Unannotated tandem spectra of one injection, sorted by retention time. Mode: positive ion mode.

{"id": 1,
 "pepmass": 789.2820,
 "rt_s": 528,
 "mz": [122.0955, 123.0963, 124.0864, 130.1580, 189.0920, 217.0877, 346.1605, 439.2009, 463.2750, 505.2737, 615.3847, 619.4175, 677.4136, 787.5406],
 "intensity": [100, 31, 28, 39, 23, 19, 17, 22, 15, 23, 16, 16, 20, 60]}

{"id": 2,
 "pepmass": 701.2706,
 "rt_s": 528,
 "mz": [226.9512, 228.1337, 229.1156, 274.1403, 320.1464, 376.1645, 433.2336, 459.3155, 460.3084, 487.3040, 488.2958, 505.3166, 589.3815, 664.9171],
 "intensity": [100, 24, 29, 35, 29, 25, 25, 75, 40, 25, 27, 26, 70, 29]}

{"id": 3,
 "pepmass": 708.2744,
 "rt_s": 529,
 "mz": [161.1356, 383.1373, 439.2072, 495.2621, 496.2686, 551.3235, 552.3270, 607.3896, 663.4222, 669.4601, 704.5320, 705.4739, 706.5125, 706.5272],
 "intensity": [23, 20, 32, 100, 33, 54, 30, 38, 19, 19, 17, 21, 19, 26]}

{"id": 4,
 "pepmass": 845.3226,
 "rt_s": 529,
 "mz": [185.1124, 207.1013, 223.0565, 233.0802, 279.0796, 297.0989, 298.1076, 672.4401, 673.4579, 677.4207, 755.4946, 785.5977, 842.5684, 843.6126],
 "intensity": [39, 75, 34, 40, 40, 100, 38, 37, 45, 34, 35, 50, 38, 47]}

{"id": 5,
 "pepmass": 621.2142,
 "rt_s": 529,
 "mz": [153.0465, 163.0766, 173.0846, 181.0424, 298.2829, 331.1470, 345.4189, 351.0979, 354.3274, 553.3881, 559.3704, 618.5049, 618.8961, 619.4183],
 "intensity": [15, 15, 18, 17, 15, 15, 18, 14, 17, 15, 14, 14, 15, 100]}

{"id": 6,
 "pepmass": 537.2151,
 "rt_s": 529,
 "mz": [107.0909, 128.1385, 129.9889, 158.9676, 207.0588, 282.2808, 297.2732, 299.3081, 333.2800, 339.2655, 449.2072, 469.3209, 473.3567, 535.3239],
 "intensity": [85, 50, 56, 100, 55, 50, 57, 55, 53, 59, 53, 57, 51, 49]}

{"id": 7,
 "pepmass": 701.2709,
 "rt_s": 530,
 "mz": [158.9668, 226.9499, 274.1415, 319.1228, 320.1787, 347.1899, 370.2263, 431.2504, 432.2372, 459.3198, 460.2934, 488.2982, 528.3288, 589.3798],
 "intensity": [45, 32, 21, 37, 21, 28, 33, 28, 23, 100, 26, 52, 23, 26]}

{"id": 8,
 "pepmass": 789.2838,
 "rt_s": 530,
 "mz": [122.0958, 123.0947, 124.0913, 130.1591, 161.0980, 226.9501, 235.1010, 279.0881, 305.1538, 346.1635, 439.1940, 546.3483, 727.5229, 787.5419],
 "intensity": [75, 44, 28, 48, 29, 36, 26, 37, 28, 25, 25, 28, 29, 100]}

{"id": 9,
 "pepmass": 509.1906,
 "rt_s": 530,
 "mz": [98.1021, 129.9883, 172.1096, 263.2762, 285.1392, 318.1700, 320.1433, 329.1658, 371.1651, 397.2328, 465.3720, 506.3398, 507.2842, 507.3324],
 "intensity": [39, 43, 40, 51, 53, 41, 54, 43, 64, 70, 37, 85, 69, 100]}

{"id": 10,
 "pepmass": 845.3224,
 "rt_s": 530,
 "mz": [129.9869, 183.0838, 185.1071, 226.9436, 233.0828, 265.9580, 279.0834, 297.0937, 385.1950, 561.3448, 785.5858, 842.6423, 843.5839, 843.6302],
 "intensity": [42, 36, 61, 49, 43, 37, 100, 90, 34, 35, 61, 41, 40, 36]}

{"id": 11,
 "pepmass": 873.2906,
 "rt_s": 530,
 "mz": [209.0631, 212.1130, 213.1388, 226.9502, 259.0851, 326.1698, 337.0738, 362.9366, 381.2015, 433.3025, 753.5208, 792.5762, 813.5612, 814.5559],
 "intensity": [29, 29, 30, 56, 36, 46, 33, 38, 29, 29, 45, 31, 100, 40]}

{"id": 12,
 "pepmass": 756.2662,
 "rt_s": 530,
 "mz": [263.1664, 265.8141, 265.9613, 427.8740, 472.2715, 584.3946, 673.4807, 685.4311, 686.4283, 687.4377, 696.3497, 711.3724, 712.3804, 753.5836],
 "intensity": [34, 35, 54, 35, 42, 78, 47, 100, 44, 59, 42, 53, 46, 42]}

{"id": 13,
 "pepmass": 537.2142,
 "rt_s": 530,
 "mz": [105.0697, 129.9861, 130.1586, 184.8898, 215.0770, 244.1257, 265.9587, 299.1675, 349.2661, 371.1689, 382.8042, 409.2544, 533.8640, 534.4068],
 "intensity": [100, 87, 81, 81, 81, 88, 96, 88, 83, 92, 85, 90, 96, 81]}

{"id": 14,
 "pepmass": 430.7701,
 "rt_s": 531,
 "mz": [107.9682, 146.1195, 149.0256, 158.9597, 158.9805, 191.1556, 197.9709, 226.9529, 311.2886, 312.2981, 313.1417, 313.2896, 326.3265, 367.8405],
 "intensity": [44, 52, 44, 100, 59, 39, 42, 36, 68, 68, 34, 40, 36, 34]}

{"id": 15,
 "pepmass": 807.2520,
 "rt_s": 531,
 "mz": [219.1180, 226.9482, 226.9828, 247.0987, 248.0942, 259.0947, 293.1061, 311.1146, 333.1007, 333.1717, 785.5221, 795.0392, 804.5967, 805.5132],
 "intensity": [58, 90, 64, 100, 74, 73, 96, 85, 66, 54, 55, 54, 62, 87]}

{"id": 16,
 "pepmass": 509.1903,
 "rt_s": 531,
 "mz": [116.0554, 228.9538, 286.1141, 308.8066, 316.1208, 320.0039, 367.0005, 371.1518, 374.1729, 469.3161, 469.3232, 475.3247, 506.3125, 507.3234],
 "intensity": [65, 33, 39, 39, 39, 36, 45, 36, 34, 34, 35, 33, 41, 100]}

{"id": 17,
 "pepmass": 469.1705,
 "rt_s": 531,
 "mz": [116.0506, 129.9904, 171.0027, 172.1131, 173.1196, 197.9705, 203.8552, 215.9532, 286.0431, 310.1371, 329.1725, 410.9667, 432.3145, 466.8752],
 "intensity": [59, 21, 19, 100, 22, 18, 23, 23, 23, 27, 24, 20, 27, 27]}

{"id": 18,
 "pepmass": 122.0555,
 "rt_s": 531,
 "mz": [104.9616, 106.0650, 107.0718, 107.8605, 108.0775, 112.9778],
 "intensity": [23, 99, 100, 20, 26, 15]}

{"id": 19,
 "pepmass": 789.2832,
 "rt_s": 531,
 "mz": [122.0955, 130.1554, 226.9532, 235.0945, 277.1535, 279.0845, 617.4034, 677.4179, 727.5110, 729.5273, 730.5137, 786.5840, 787.4848, 787.5389],
 "intensity": [25, 48, 54, 21, 27, 18, 27, 18, 31, 40, 27, 22, 20, 100]}

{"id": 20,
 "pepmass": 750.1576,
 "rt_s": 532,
 "mz": [226.9441, 521.2327, 685.4131, 686.4268, 687.4324, 693.3434, 694.3431, 695.3542, 709.3776, 710.3735, 711.3743, 712.3735, 748.5150, 748.5828],
 "intensity": [16, 14, 21, 14, 15, 32, 17, 18, 100, 45, 93, 26, 20, 15]}

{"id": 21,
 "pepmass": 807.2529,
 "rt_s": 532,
 "mz": [147.0870, 148.1132, 219.0943, 247.0919, 293.1057, 311.1073, 312.0995, 367.1706, 425.4806, 636.3974, 745.4828, 747.4847, 748.4771, 805.5026],
 "intensity": [43, 35, 44, 100, 68, 42, 34, 42, 35, 34, 48, 48, 58, 79]}

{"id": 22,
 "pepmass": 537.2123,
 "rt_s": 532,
 "mz": [116.0425, 158.9702, 174.8724, 221.1493, 263.0949, 267.1803, 275.8622, 287.1351, 314.1880, 327.0562, 378.3075, 379.7722, 401.2566, 515.3830],
 "intensity": [53, 100, 52, 65, 68, 58, 62, 56, 52, 54, 77, 60, 53, 52]}

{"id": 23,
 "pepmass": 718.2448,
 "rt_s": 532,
 "mz": [226.9542, 235.1702, 283.1023, 300.0938, 320.2198, 334.1953, 366.2180, 372.2126, 394.2224, 397.2775, 506.3497, 606.3555, 658.4608, 659.4559],
 "intensity": [92, 49, 45, 47, 51, 52, 73, 47, 57, 42, 64, 49, 100, 84]}

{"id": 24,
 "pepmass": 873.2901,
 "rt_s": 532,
 "mz": [160.1090, 211.1774, 243.9465, 262.1724, 305.1071, 317.9316, 321.1753, 368.1949, 390.1908, 406.9458, 451.2428, 517.3458, 807.5135, 870.6067],
 "intensity": [50, 50, 100, 53, 54, 55, 85, 59, 73, 53, 56, 67, 51, 66]}

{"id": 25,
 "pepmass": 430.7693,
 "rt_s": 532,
 "mz": [120.0493, 158.9629, 171.1342, 182.9004, 226.9525, 273.7177, 311.2934, 312.2941, 331.0674, 371.1875, 402.1382, 407.0783, 428.3224, 428.3551],
 "intensity": [41, 31, 30, 33, 26, 21, 100, 59, 18, 26, 27, 18, 26, 23]}

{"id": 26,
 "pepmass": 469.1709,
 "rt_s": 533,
 "mz": [116.0515, 128.1454, 129.9837, 143.0871, 172.1124, 173.1166, 177.0136, 198.0547, 270.0262, 286.0333, 329.1763, 337.0772, 467.3273, 467.3560],
 "intensity": [60, 23, 26, 23, 100, 24, 36, 33, 27, 42, 50, 23, 31, 23]}

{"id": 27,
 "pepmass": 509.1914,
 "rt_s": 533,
 "mz": [108.0819, 123.0821, 172.1098, 172.1301, 204.0885, 233.0923, 264.2716, 330.2027, 371.1572, 423.0827, 469.3181, 506.3257, 506.4677, 507.3121],
 "intensity": [63, 52, 55, 65, 63, 65, 64, 52, 87, 52, 57, 100, 77, 89]}

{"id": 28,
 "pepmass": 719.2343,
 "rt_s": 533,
 "mz": [158.9665, 226.9507, 256.1014, 265.0940, 362.9250, 381.3062, 395.2159, 607.3583, 608.3491, 658.4627, 659.4653, 690.0939, 716.9151, 717.4755],
 "intensity": [52, 100, 32, 40, 39, 33, 45, 47, 44, 80, 40, 32, 41, 33]}

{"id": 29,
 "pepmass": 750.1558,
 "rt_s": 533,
 "mz": [264.2036, 331.1383, 449.1628, 471.1471, 685.4368, 693.3370, 695.3502, 696.3508, 709.3804, 710.3807, 711.3712, 712.3780, 747.5040, 747.5721],
 "intensity": [8, 10, 8, 11, 11, 13, 13, 8, 100, 41, 44, 14, 10, 11]}

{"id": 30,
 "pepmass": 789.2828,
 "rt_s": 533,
 "mz": [122.0943, 189.0911, 226.9491, 243.9392, 279.0836, 297.0930, 305.1428, 505.2796, 674.4451, 727.5228, 728.5303, 730.5248, 786.5818, 787.5410],
 "intensity": [89, 68, 63, 57, 89, 100, 76, 99, 61, 76, 67, 83, 74, 82]}

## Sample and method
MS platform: maXis
Method: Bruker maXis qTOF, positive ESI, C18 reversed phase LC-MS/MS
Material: natural product library compound MLS001049111
Run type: standard
Dataset: NIH Natural Products Library
Repository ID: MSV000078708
